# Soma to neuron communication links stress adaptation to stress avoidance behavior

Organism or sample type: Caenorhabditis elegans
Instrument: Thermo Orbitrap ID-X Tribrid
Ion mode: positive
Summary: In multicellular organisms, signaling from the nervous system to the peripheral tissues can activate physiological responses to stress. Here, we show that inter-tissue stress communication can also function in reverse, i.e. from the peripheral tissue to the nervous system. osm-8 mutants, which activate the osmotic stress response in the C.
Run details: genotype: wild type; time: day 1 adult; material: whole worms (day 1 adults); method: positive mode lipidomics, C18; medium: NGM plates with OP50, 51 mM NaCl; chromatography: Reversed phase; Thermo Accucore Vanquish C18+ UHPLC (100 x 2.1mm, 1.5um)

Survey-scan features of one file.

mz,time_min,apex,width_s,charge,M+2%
812.5197,7.16,1.2e6,11,-,-
436.3420,7.16,3.9e5,9,-,-
758.5324,7.16,3.3e5,11,1,-
774.5644,7.16,2.9e5,9,1,-
408.2589,7.16,2.6e5,9,-,-
852.5741,7.16,2.5e5,12,-,-
320.2066,7.16,2.3e5,55,-,-
316.1753,7.16,2.0e5,58,-,-
388.2692,7.16,1.8e5,14,-,-
848.5908,7.19,6.1e5,9,1,20
750.5067,7.21,8.9e5,9,1,-
620.4915,7.21,2.4e5,8,-,-
427.3781,7.24,4.3e5,6,-,-
851.0347,7.24,2.2e5,14,-,-
800.5799,7.26,1.3e6,9,1,-
816.5538,7.26,1.0e6,9,1,16
712.4905,7.26,4.6e5,6,1,-
684.4600,7.26,2.2e5,8,-,-
867.5110,7.26,1.7e5,14,-,-
828.6044,7.29,1.6e6,11,1,-
828.5125,7.29,1.5e6,9,1,9
828.4863,7.29,5.4e5,12,1,-
839.5422,7.29,3.5e5,11,2,-
828.6343,7.29,3.3e5,11,-,-
1253.3184,7.29,3.2e5,11,2,-
945.6692,7.29,3.0e5,12,1,-
829.1957,7.29,1.7e5,9,1,-
929.6751,7.31,2.6e5,12,1,-
788.5222,7.34,1.9e6,9,1,-
828.5946,7.34,1.2e6,12,1,-
484.4358,7.34,4.5e5,8,-,-
866.5104,7.34,3.2e5,15,-,-
915.6595,7.34,3.1e5,14,1,28
828.4723,7.34,2.6e5,12,-,-
1264.8089,7.34,2.0e5,9,-,-
419.3858,7.36,1.2e6,6,1,-
414.4304,7.36,1.2e6,8,1,-
361.3827,7.36,9.0e5,8,1,-
442.4617,7.36,8.6e5,6,1,-
874.5439,7.36,3.4e5,5,1,-
440.4462,7.36,2.7e5,8,-,-
584.4518,7.36,2.3e5,8,1,-
810.5031,7.36,2.0e5,6,-,-
822.5634,7.39,4.9e5,8,1,-
371.3056,7.39,2.6e5,14,1,-
436.3420,7.41,5.5e5,17,1,-
812.5200,7.41,4.0e5,11,-,-
798.5765,7.41,2.6e5,14,1,-
436.2539,7.41,2.4e5,56,-,-
763.5074,7.41,2.2e5,17,-,-
450.2696,7.41,1.7e5,18,-,-
399.3831,7.44,1.2e6,8,1,-
883.5325,7.44,4.1e5,6,1,-
364.2329,7.44,3.4e5,15,-,-
404.2641,7.44,3.0e5,18,1,-
1492.0368,7.44,2.8e5,9,1,-
413.2660,7.44,2.6e5,14,-,-
905.5144,7.44,2.2e5,8,1,-
360.2379,7.44,2.1e5,18,-,-
623.5031,7.44,2.0e5,6,-,-
888.5169,7.44,1.9e5,6,1,-
928.5896,7.44,1.6e5,6,-,-
810.5756,7.46,1.3e6,8,1,22
702.5066,7.46,7.3e5,9,1,-
690.5066,7.46,4.2e5,12,1,-
420.2591,7.46,3.1e5,20,1,-
432.2954,7.46,1.9e5,20,-,-
402.2485,7.46,1.8e5,38,-,-
325.2008,7.46,1.7e5,44,-,-
462.2696,7.46,1.6e5,56,-,-
318.1910,7.49,5.9e5,79,-,-
366.3729,7.49,3.1e5,11,1,-
408.2590,7.49,3.0e5,12,-,-
350.2172,7.49,2.9e5,20,-,-
760.5481,7.49,2.3e5,11,1,-
306.1910,7.49,2.2e5,20,-,-
432.2590,7.49,1.9e5,41,-,-
782.4732,7.51,1.8e5,6,-,-
452.2488,7.51,1.7e5,76,-,-
800.5197,7.54,1.9e6,14,1,-
836.5911,7.54,1.0e6,12,1,18
722.4753,7.54,5.0e5,9,1,15
862.6062,7.54,3.8e5,9,1,-
778.4907,7.54,2.8e5,15,1,-
448.2540,7.54,1.7e5,17,-,-
778.5003,7.57,2.5e5,14,1,-
840.5743,7.57,1.7e5,9,1,-
814.5377,7.59,1.3e6,11,1,-
776.5229,7.59,6.4e5,12,1,-
874.6068,7.59,2.2e5,14,1,-
838.5351,7.62,4.2e5,12,-,-
886.3997,7.62,2.1e5,8,1,-
828.5946,7.64,6.9e5,11,1,-
852.5738,7.64,5.5e5,9,1,-
839.5403,7.67,4.2e5,12,2,-
1253.8192,7.67,3.4e5,6,2,-
678.5066,7.67,2.4e5,9,1,-
866.5100,7.67,2.1e5,14,1,-
1229.3124,7.67,2.0e5,6,-,-
815.0376,7.67,1.8e5,9,-,-
